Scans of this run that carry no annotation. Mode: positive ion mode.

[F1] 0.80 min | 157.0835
```
106.996 (85)
115.040 (103)
125.006 (260)
128.946 (74)
142.967 (48)
144.938 (67)
157.082 (999)
```

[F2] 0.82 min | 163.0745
```
101.040 (94)
105.035 (326)
106.038 (105)
145.066 (64)
163.078 (999)
```

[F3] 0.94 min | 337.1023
```
179.129 (72)
209.931 (16)
295.011 (16)
296.187 (36)
311.063 (27)
335.210 (47)
337.100 (999)
```

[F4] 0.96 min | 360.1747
```
105.031 (147)
163.022 (78)
163.076 (999)
222.093 (116)
245.070 (71)
299.260 (54)
343.170 (70)
344.116 (74)
```

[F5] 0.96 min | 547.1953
```
233.070 (217)
235.038 (88)
271.016 (91)
316.125 (71)
337.102 (999)
338.057 (201)
338.106 (533)
339.078 (126)
339.110 (86)
340.108 (130)
365.131 (73)
415.166 (93)
433.997 (73)
465.162 (75)
```

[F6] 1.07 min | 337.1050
```
175.864 (12)
337.103 (999)
```

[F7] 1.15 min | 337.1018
```
105.040 (48)
189.910 (39)
196.085 (37)
206.043 (16)
313.195 (31)
335.228 (48)
337.100 (999)
```

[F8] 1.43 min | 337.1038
```
167.819 (30)
337.106 (999)
```

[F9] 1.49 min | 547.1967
```
175.029 (39)
203.090 (73)
233.059 (86)
233.083 (199)
337.104 (999)
338.106 (229)
340.103 (69)
341.108 (73)
391.172 (39)
415.186 (39)
478.901 (41)
510.130 (39)
```

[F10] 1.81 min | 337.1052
```
219.723 (57)
229.334 (32)
295.121 (34)
337.103 (999)
```

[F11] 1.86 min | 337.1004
```
336.895 (100)
337.002 (68)
337.103 (999)
337.155 (28)
```

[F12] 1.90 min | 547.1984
```
132.896 (51)
232.840 (48)
233.070 (110)
234.095 (78)
264.997 (97)
280.064 (129)
320.028 (70)
337.023 (148)
337.101 (999)
338.102 (78)
338.122 (145)
340.104 (51)
358.244 (48)
417.133 (92)
```

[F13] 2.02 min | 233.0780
```
95.912 (65)
173.074 (156)
217.193 (65)
233.082 (999)
```

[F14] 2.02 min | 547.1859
```
233.077 (149)
244.726 (39)
245.023 (102)
247.127 (67)
337.102 (999)
337.408 (69)
338.093 (208)
343.962 (90)
348.161 (100)
513.148 (80)
```

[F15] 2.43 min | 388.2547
```
177.112 (398)
191.116 (231)
207.131 (199)
221.138 (175)
269.088 (247)
283.183 (92)
351.148 (219)
369.127 (263)
371.234 (999)
372.091 (195)
372.185 (127)
372.217 (290)
386.168 (159)
388.252 (386)
```

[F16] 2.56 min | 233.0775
```
115.912 (52)
174.438 (52)
233.074 (999)
```

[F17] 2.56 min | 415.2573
```
89.057 (264)
133.051 (137)
133.086 (240)
134.086 (127)
177.097 (290)
178.110 (127)
205.025 (118)
216.123 (135)
221.136 (115)
224.936 (156)
241.080 (149)
326.194 (135)
327.187 (115)
415.259 (999)
```

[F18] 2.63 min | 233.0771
```
144.021 (26)
233.078 (999)
```

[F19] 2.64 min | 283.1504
```
97.105 (329)
111.080 (210)
125.055 (289)
165.086 (254)
177.091 (123)
177.150 (193)
184.108 (232)
213.176 (158)
245.212 (202)
265.263 (197)
266.262 (206)
267.163 (197)
281.136 (320)
283.147 (999)
```

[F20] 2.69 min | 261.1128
```
100.127 (295)
145.096 (901)
159.101 (688)
170.073 (295)
207.140 (704)
209.134 (786)
210.161 (884)
227.137 (999)
227.176 (655)
237.003 (295)
```

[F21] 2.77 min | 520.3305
```
89.055 (121)
133.080 (120)
134.089 (100)
177.101 (125)
189.098 (115)
219.109 (212)
250.139 (88)
267.134 (194)
365.104 (118)
470.191 (100)
503.312 (792)
504.296 (207)
518.215 (140)
520.326 (999)
```

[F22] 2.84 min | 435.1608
```
141.088 (225)
163.079 (426)
167.071 (999)
181.038 (385)
195.128 (238)
217.086 (316)
233.052 (335)
235.098 (770)
245.080 (238)
252.093 (266)
399.124 (339)
417.161 (605)
418.159 (399)
419.170 (238)
```

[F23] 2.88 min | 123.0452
```
77.034 (129)
79.052 (90)
80.055 (196)
105.040 (182)
123.043 (999)
```

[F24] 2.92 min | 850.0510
```
172.133 (184)
176.156 (135)
185.045 (166)
251.080 (130)
299.931 (195)
301.115 (166)
365.082 (184)
511.089 (140)
589.234 (132)
610.211 (140)
807.999 (999)
808.939 (132)
809.025 (262)
850.057 (127)
```

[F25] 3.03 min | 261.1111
```
113.059 (504)
181.119 (319)
181.176 (168)
189.113 (478)
197.088 (403)
197.111 (117)
203.166 (353)
207.147 (999)
224.136 (420)
227.159 (604)
228.148 (353)
243.149 (478)
245.246 (613)
```

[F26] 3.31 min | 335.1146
```
105.034 (999)
149.066 (577)
160.993 (440)
163.027 (316)
179.111 (320)
181.041 (295)
197.010 (978)
207.048 (628)
225.066 (341)
230.045 (384)
230.065 (427)
249.036 (435)
267.057 (683)
285.076 (431)
```

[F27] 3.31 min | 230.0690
```
105.036 (999)
147.058 (177)
149.061 (345)
150.066 (604)
153.102 (263)
178.994 (201)
181.037 (477)
197.012 (230)
212.074 (247)
212.093 (386)
212.109 (296)
213.077 (193)
215.022 (740)
225.065 (222)
```

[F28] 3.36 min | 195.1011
```
119.003 (198)
143.166 (59)
147.969 (125)
181.073 (59)
195.098 (999)
```

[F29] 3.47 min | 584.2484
```
106.029 (108)
124.023 (85)
124.038 (82)
161.096 (81)
187.117 (75)
267.151 (75)
268.082 (999)
269.074 (115)
269.096 (153)
286.049 (87)
286.072 (79)
303.081 (77)
365.141 (94)
584.248 (678)
```

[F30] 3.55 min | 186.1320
```
93.076 (383)
95.014 (458)
123.119 (376)
125.075 (488)
128.950 (443)
129.062 (473)
143.958 (390)
143.997 (376)
161.976 (473)
163.020 (458)
163.114 (796)
167.106 (376)
169.122 (473)
186.133 (999)
```

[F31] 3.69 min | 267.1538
```
125.077 (84)
171.087 (195)
189.130 (108)
193.015 (122)
198.961 (157)
209.156 (198)
233.146 (171)
238.038 (202)
249.110 (212)
250.147 (150)
251.178 (146)
254.845 (111)
265.218 (202)
267.154 (999)
```

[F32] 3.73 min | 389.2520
```
87.048 (166)
147.052 (174)
155.067 (174)
164.024 (138)
181.051 (159)
184.125 (138)
223.042 (151)
249.086 (138)
277.094 (156)
293.074 (161)
305.086 (138)
325.202 (161)
353.228 (141)
389.248 (999)
```

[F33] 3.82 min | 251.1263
```
153.090 (165)
205.906 (51)
233.110 (154)
251.123 (999)
```

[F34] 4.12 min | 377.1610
```
105.033 (70)
149.058 (42)
160.993 (119)
178.997 (61)
197.014 (79)
197.080 (60)
215.022 (177)
258.101 (999)
259.104 (73)
277.079 (107)
295.086 (305)
296.093 (33)
313.086 (105)
319.041 (42)
```

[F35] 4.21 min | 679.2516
```
163.088 (51)
177.091 (59)
245.077 (33)
267.154 (38)
313.012 (35)
337.050 (53)
337.103 (551)
338.108 (83)
347.181 (37)
365.134 (999)
366.138 (193)
367.145 (40)
369.211 (37)
386.172 (34)
```

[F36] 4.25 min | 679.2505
```
124.089 (42)
163.075 (36)
167.116 (34)
169.027 (47)
221.100 (46)
337.101 (568)
338.102 (125)
351.093 (35)
365.084 (130)
365.138 (999)
366.136 (174)
375.215 (35)
406.881 (35)
413.170 (36)
```

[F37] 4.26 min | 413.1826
```
105.026 (459)
149.005 (255)
149.058 (867)
150.066 (404)
175.091 (251)
193.087 (493)
203.087 (999)
206.076 (264)
211.072 (280)
247.119 (493)
307.125 (540)
325.092 (276)
355.179 (383)
395.282 (238)
```

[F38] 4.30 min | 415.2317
```
105.037 (223)
171.104 (450)
178.111 (237)
179.004 (191)
183.142 (191)
225.112 (251)
227.134 (216)
228.133 (202)
259.085 (283)
260.092 (191)
265.168 (195)
388.210 (202)
398.241 (276)
415.226 (999)
```

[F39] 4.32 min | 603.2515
```
129.072 (70)
195.102 (58)
261.110 (353)
263.099 (54)
281.106 (46)
289.091 (47)
337.105 (101)
345.120 (67)
365.133 (999)
365.213 (54)
366.092 (66)
366.143 (155)
569.121 (49)
571.306 (61)
```

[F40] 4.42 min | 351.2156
```
152.058 (557)
162.050 (705)
166.206 (999)
169.051 (579)
207.141 (515)
209.122 (600)
249.105 (526)
300.143 (494)
331.199 (526)
333.222 (557)
349.026 (515)
349.124 (400)
349.137 (589)
349.200 (547)
```

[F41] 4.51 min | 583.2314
```
135.084 (321)
160.114 (384)
201.087 (363)
201.127 (468)
204.112 (389)
221.897 (310)
233.077 (331)
259.150 (447)
267.159 (983)
341.078 (368)
403.160 (526)
463.193 (999)
523.206 (826)
524.205 (358)
```

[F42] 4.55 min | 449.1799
```
179.111 (103)
185.124 (134)
205.114 (140)
228.189 (97)
229.067 (253)
240.992 (132)
247.150 (118)
261.089 (158)
278.181 (122)
304.161 (122)
393.076 (150)
436.144 (164)
447.244 (249)
449.184 (999)
```

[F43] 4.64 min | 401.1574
```
109.069 (643)
149.060 (634)
163.074 (999)
165.052 (691)
171.114 (970)
175.096 (634)
227.096 (788)
229.149 (490)
262.097 (509)
311.159 (509)
357.245 (854)
365.188 (490)
399.246 (845)
399.303 (816)
```

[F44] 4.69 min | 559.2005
```
156.027 (65)
165.042 (77)
175.098 (81)
200.131 (73)
201.120 (129)
213.106 (103)
336.964 (69)
337.105 (999)
337.190 (68)
338.113 (138)
345.134 (76)
441.175 (71)
541.376 (109)
557.338 (66)
```

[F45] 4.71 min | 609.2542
```
160.986 (191)
182.086 (168)
227.142 (296)
267.152 (377)
287.163 (259)
349.192 (193)
365.129 (326)
369.179 (176)
429.189 (171)
489.150 (208)
489.195 (168)
549.226 (163)
550.237 (249)
609.251 (999)
```

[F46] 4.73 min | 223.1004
```
134.081 (136)
147.112 (79)
148.963 (254)
149.027 (999)
165.063 (53)
177.051 (403)
178.047 (250)
181.065 (280)
187.091 (241)
190.050 (272)
209.087 (166)
```

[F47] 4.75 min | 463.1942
```
99.073 (83)
209.166 (75)
210.164 (78)
211.103 (73)
212.102 (76)
251.150 (86)
273.130 (76)
285.202 (104)
356.227 (75)
426.233 (103)
443.270 (76)
461.208 (86)
461.260 (122)
463.198 (999)
```

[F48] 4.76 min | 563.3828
```
95.053 (154)
174.102 (178)
185.080 (154)
249.124 (169)
251.122 (421)
323.166 (200)
323.185 (185)
365.140 (185)
371.152 (171)
373.183 (171)
397.217 (166)
475.276 (161)
561.329 (173)
563.376 (999)
```

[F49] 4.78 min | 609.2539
```
211.104 (149)
224.111 (127)
267.159 (178)
269.158 (118)
281.104 (120)
337.085 (318)
337.113 (285)
365.128 (999)
402.260 (109)
446.030 (114)
489.196 (132)
549.218 (250)
567.343 (136)
609.260 (235)
```

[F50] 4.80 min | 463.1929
```
169.129 (36)
233.068 (28)
243.072 (42)
247.184 (36)
295.177 (31)
346.972 (44)
347.110 (119)
399.199 (40)
403.124 (30)
426.224 (33)
453.160 (31)
461.219 (51)
461.277 (50)
463.196 (999)
```

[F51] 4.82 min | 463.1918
```
81.034 (60)
193.166 (58)
225.135 (71)
243.072 (105)
253.086 (62)
255.089 (85)
261.089 (100)
273.117 (62)
273.163 (74)
280.100 (63)
346.934 (58)
347.115 (146)
461.323 (77)
463.188 (999)
```

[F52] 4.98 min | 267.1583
```
99.081 (999)
141.095 (837)
173.099 (397)
209.063 (735)
251.204 (632)
```

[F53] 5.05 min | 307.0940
```
115.039 (999)
159.077 (956)
211.069 (637)
231.181 (898)
258.818 (261)
290.135 (550)
291.234 (608)
305.121 (695)
305.171 (883)
```

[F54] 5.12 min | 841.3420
```
157.057 (72)
312.202 (80)
348.139 (79)
461.230 (71)
481.174 (74)
481.216 (75)
541.188 (102)
661.269 (81)
721.299 (118)
722.312 (78)
781.331 (334)
782.297 (104)
782.351 (129)
841.342 (999)
```

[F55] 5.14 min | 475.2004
```
117.090 (152)
145.081 (122)
149.028 (254)
149.058 (205)
159.093 (152)
161.030 (139)
163.074 (999)
214.130 (137)
227.051 (129)
255.101 (139)
262.098 (137)
329.095 (122)
473.325 (139)
475.204 (186)
```

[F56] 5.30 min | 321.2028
```
109.101 (206)
173.121 (200)
185.085 (206)
197.963 (157)
205.189 (154)
211.070 (160)
239.198 (210)
259.147 (220)
259.180 (177)
281.092 (256)
311.828 (154)
319.214 (160)
319.308 (328)
321.199 (999)
```

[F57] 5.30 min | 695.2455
```
135.035 (36)
257.148 (31)
321.103 (31)
337.106 (180)
338.119 (48)
351.216 (32)
365.145 (56)
381.070 (94)
381.130 (999)
382.025 (48)
382.135 (204)
383.146 (52)
525.268 (36)
693.315 (34)
```

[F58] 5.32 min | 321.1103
```
149.052 (172)
166.123 (238)
193.010 (150)
193.058 (130)
199.078 (163)
218.119 (166)
248.137 (137)
287.051 (160)
287.165 (133)
302.202 (172)
303.208 (163)
303.238 (205)
319.304 (999)
321.111 (563)
```

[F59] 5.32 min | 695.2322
```
165.101 (61)
193.130 (73)
283.096 (64)
335.203 (82)
335.226 (69)
336.995 (64)
337.105 (537)
338.116 (122)
381.125 (999)
382.145 (232)
395.159 (75)
431.233 (81)
459.177 (73)
693.291 (112)
```

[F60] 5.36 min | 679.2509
```
337.037 (55)
337.103 (491)
338.106 (142)
363.127 (61)
365.137 (999)
365.214 (36)
366.141 (268)
367.139 (54)
367.206 (48)
677.445 (34)
```

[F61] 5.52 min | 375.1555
```
83.083 (123)
105.043 (146)
149.033 (284)
149.057 (999)
150.055 (194)
165.031 (105)
191.116 (96)
194.063 (102)
217.184 (105)
223.055 (100)
263.240 (109)
315.109 (142)
327.158 (117)
373.175 (113)
```

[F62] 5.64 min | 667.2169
```
215.061 (221)
247.079 (208)
267.199 (127)
337.108 (999)
351.249 (145)
353.088 (326)
353.122 (197)
355.105 (170)
355.226 (181)
365.132 (127)
371.203 (242)
423.157 (127)
432.306 (127)
525.191 (151)
```

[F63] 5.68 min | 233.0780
```
101.021 (127)
102.028 (146)
157.064 (37)
209.063 (39)
215.012 (19)
221.195 (10)
231.057 (16)
233.078 (999)
```

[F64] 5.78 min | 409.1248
```
82.041 (591)
87.042 (570)
93.075 (999)
171.067 (559)
198.149 (494)
237.155 (494)
247.972 (644)
249.164 (483)
251.081 (537)
277.214 (612)
287.068 (913)
294.200 (505)
365.102 (559)
407.270 (516)
```

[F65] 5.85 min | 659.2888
```
163.039 (48)
227.103 (51)
227.133 (60)
289.116 (85)
334.181 (52)
337.070 (64)
337.108 (345)
345.124 (62)
345.178 (999)
346.145 (45)
346.184 (115)
347.221 (78)
365.120 (50)
366.118 (57)
```

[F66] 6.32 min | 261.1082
```
107.073 (62)
111.020 (65)
167.048 (50)
168.982 (42)
169.193 (53)
171.000 (49)
183.003 (40)
183.121 (92)
185.016 (59)
196.975 (51)
225.137 (49)
231.093 (42)
257.069 (51)
261.112 (999)
```

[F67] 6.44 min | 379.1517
```
163.160 (316)
177.110 (299)
205.206 (465)
255.209 (258)
256.202 (304)
287.120 (241)
293.159 (276)
319.192 (258)
327.230 (368)
336.151 (356)
342.206 (304)
353.174 (264)
363.300 (999)
377.336 (419)
```

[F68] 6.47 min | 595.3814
```
107.065 (78)
111.114 (78)
133.087 (276)
155.070 (105)
163.074 (232)
177.117 (135)
199.097 (84)
235.117 (84)
265.163 (84)
283.165 (114)
341.110 (125)
575.436 (91)
593.297 (125)
595.374 (999)
```

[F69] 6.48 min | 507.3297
```
89.062 (39)
111.119 (26)
165.081 (24)
177.115 (36)
188.095 (31)
221.139 (43)
239.145 (24)
243.121 (31)
254.143 (36)
269.119 (24)
289.175 (28)
365.119 (24)
473.312 (31)
507.330 (999)
```

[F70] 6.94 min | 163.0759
```
105.034 (641)
156.932 (36)
163.077 (999)
```

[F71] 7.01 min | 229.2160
```
81.071 (41)
89.052 (32)
93.072 (50)
95.090 (38)
101.059 (34)
103.074 (123)
121.080 (39)
123.113 (58)
131.114 (33)
143.107 (36)
149.120 (36)
181.164 (34)
209.183 (49)
229.213 (999)
```

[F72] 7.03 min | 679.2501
```
337.102 (529)
338.102 (87)
365.136 (999)
366.134 (184)
677.473 (672)
```

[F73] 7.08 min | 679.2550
```
337.105 (463)
338.104 (116)
365.135 (999)
366.139 (278)
677.478 (130)
```

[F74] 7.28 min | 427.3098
```
95.091 (536)
187.116 (999)
221.217 (966)
237.165 (593)
239.177 (536)
254.209 (544)
299.260 (569)
339.258 (691)
385.211 (617)
393.357 (569)
407.345 (585)
411.348 (991)
412.283 (544)
425.340 (666)
```

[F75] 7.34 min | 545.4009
```
112.043 (63)
149.062 (69)
215.075 (70)
216.146 (61)
233.078 (76)
283.274 (69)
337.036 (62)
337.104 (606)
337.230 (87)
338.110 (58)
429.263 (69)
484.346 (59)
543.364 (111)
545.398 (999)
```

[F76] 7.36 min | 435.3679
```
133.087 (999)
135.114 (268)
238.173 (228)
239.134 (412)
239.157 (516)
246.148 (260)
293.222 (264)
320.235 (328)
379.320 (240)
415.368 (276)
418.334 (236)
419.292 (244)
421.358 (288)
435.369 (843)
```

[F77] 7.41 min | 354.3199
```
83.090 (567)
97.099 (729)
113.075 (999)
142.105 (891)
167.183 (661)
185.046 (635)
225.113 (837)
229.982 (756)
313.222 (688)
313.294 (594)
314.287 (567)
331.311 (783)
332.313 (716)
333.093 (729)
```

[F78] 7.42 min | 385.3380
```
103.054 (257)
109.106 (400)
119.091 (311)
123.119 (253)
127.124 (268)
151.086 (257)
159.115 (284)
171.112 (393)
185.128 (331)
367.281 (338)
367.332 (630)
368.332 (443)
383.224 (296)
383.274 (999)
```

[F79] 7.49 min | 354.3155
```
101.044 (316)
187.092 (335)
191.185 (215)
261.220 (310)
294.084 (310)
295.265 (329)
313.294 (588)
314.265 (297)
331.223 (278)
331.304 (999)
332.274 (259)
332.312 (310)
333.317 (354)
349.273 (322)
```

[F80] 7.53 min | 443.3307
```
95.048 (149)
113.060 (170)
135.112 (198)
159.107 (154)
201.164 (332)
205.190 (205)
232.209 (161)
299.230 (147)
327.265 (283)
408.315 (165)
423.367 (236)
441.332 (330)
441.389 (415)
443.327 (999)
```

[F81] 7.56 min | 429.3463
```
109.097 (652)
133.091 (541)
177.135 (451)
205.179 (458)
225.085 (513)
237.116 (534)
258.187 (583)
271.218 (465)
289.272 (458)
299.254 (465)
311.246 (659)
413.347 (735)
427.319 (999)
427.361 (506)
```

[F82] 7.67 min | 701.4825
```
185.083 (26)
233.079 (28)
261.127 (39)
309.265 (30)
322.272 (24)
337.063 (24)
337.113 (39)
338.098 (26)
355.276 (40)
424.377 (27)
541.484 (26)
699.439 (43)
699.492 (25)
701.483 (999)
```

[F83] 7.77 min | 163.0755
```
105.000 (210)
105.030 (160)
163.072 (999)
```

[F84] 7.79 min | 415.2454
```
95.080 (197)
189.165 (179)
237.093 (197)
309.237 (206)
309.274 (573)
310.271 (206)
355.166 (149)
381.356 (152)
397.243 (161)
397.341 (149)
398.197 (149)
399.319 (215)
400.263 (155)
415.242 (999)
```

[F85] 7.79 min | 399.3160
```
96.079 (581)
113.063 (418)
115.070 (615)
121.090 (557)
135.112 (697)
143.076 (465)
191.108 (488)
205.163 (581)
337.104 (523)
363.338 (883)
381.290 (801)
381.338 (720)
397.304 (767)
397.336 (999)
```

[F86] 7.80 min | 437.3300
```
81.069 (163)
95.082 (139)
109.101 (153)
125.104 (163)
191.152 (149)
239.144 (123)
242.154 (139)
311.276 (664)
312.274 (379)
324.290 (228)
371.299 (130)
371.344 (135)
417.361 (186)
437.330 (999)
```

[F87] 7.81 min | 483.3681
```
97.097 (198)
125.063 (78)
125.094 (378)
159.081 (70)
255.207 (101)
261.095 (80)
267.857 (110)
319.254 (78)
445.437 (73)
463.277 (91)
465.423 (91)
466.380 (96)
481.347 (124)
483.367 (999)
```

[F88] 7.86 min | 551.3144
```
129.084 (28)
163.064 (28)
221.110 (29)
234.106 (30)
243.158 (27)
375.130 (35)
377.119 (29)
405.350 (33)
477.229 (74)
477.256 (74)
495.255 (65)
549.333 (57)
549.378 (37)
551.321 (999)
```

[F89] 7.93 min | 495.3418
```
127.146 (259)
137.027 (235)
159.115 (312)
183.161 (336)
195.102 (264)
236.138 (235)
241.029 (264)
267.266 (312)
268.272 (317)
335.298 (250)
451.342 (274)
475.327 (283)
493.326 (240)
495.348 (999)
```

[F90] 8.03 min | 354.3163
```
77.004 (354)
161.138 (500)
169.097 (524)
222.046 (500)
279.210 (548)
286.166 (439)
310.302 (524)
313.284 (414)
317.291 (780)
331.296 (999)
332.212 (585)
335.297 (597)
335.327 (682)
336.299 (658)
```

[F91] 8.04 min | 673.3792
```
115.077 (460)
117.086 (677)
173.116 (538)
213.107 (377)
233.084 (444)
233.175 (977)
313.198 (394)
331.210 (505)
407.205 (999)
408.212 (682)
415.200 (383)
654.436 (399)
669.899 (444)
671.477 (999)
```

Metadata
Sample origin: Homo sapiens
MS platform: maXis
Method: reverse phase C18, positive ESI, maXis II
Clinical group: deceased
Material: skin swab
Treatment: decomposition of donor body outdoors
Extract: 80% methanol
Dataset: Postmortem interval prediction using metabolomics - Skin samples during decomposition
